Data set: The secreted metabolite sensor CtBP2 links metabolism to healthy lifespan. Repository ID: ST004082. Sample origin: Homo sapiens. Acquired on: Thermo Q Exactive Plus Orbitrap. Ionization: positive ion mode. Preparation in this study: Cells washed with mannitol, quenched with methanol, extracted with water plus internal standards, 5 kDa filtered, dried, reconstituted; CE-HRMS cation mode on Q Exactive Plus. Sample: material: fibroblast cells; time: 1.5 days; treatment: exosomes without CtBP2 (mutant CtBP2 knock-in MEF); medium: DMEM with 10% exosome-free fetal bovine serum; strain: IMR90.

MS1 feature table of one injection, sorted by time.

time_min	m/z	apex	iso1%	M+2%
17.54	198.052	2.7e4	-	-
17.56	217.066	1.2e5	2	2
17.56	431.118	1.0e5	-	-
17.56	646.282	1.7e4	-	-
17.56	258.102	6.5e4	-	-
17.56	537.194	2.9e4	16	-
17.56	264.046	2.6e4	17	-
17.56	259.107	2.4e4	-	-
17.56	258.101	1.8e4	-	-
17.56	258.062	1.5e4	-	-
17.56	258.098	1.4e4	-	-
17.56	165.523	1.3e4	-	-
17.57	258.103	5.5e4	-	-
17.57	296.065	2.5e4	-	-
17.57	174.529	2.0e4	-	-
17.57	123.055	1.5e4	-	-
17.58	280.091	8.9e4	10	-
17.58	260.114	8.2e4	11	-
17.58	730.267	1.6e4	-	-
17.58	432.122	1.2e4	28	-
17.59	238.045	1.6e4	-	-
17.60	772.314	1.9e4	35	5
17.60	104.107	1.4e4	-	-
17.61	285.069	2.7e4	28	-
17.61	286.104	1.5e4	-	-
17.61	172.531	1.2e4	-	-
17.62	87.080	4.1e4	-	-
17.62	375.188	2.5e4	20	-
17.62	259.107	2.4e4	-	-
17.63	334.065	1.4e4	-	-
17.64	258.103	5.1e4	-	-
17.64	181.536	3.5e4	13	-
17.64	132.958	2.7e4	-	-
17.65	258.157	1.3e4	-	-
17.66	258.119	2.7e4	-	-
17.66	666.119	1.3e4	-	-
17.66	104.107	1.2e4	-	-
17.67	113.059	1.3e4	-	-
17.69	123.055	2.1e4	-	-
17.69	168.979	6.0e4	-	-
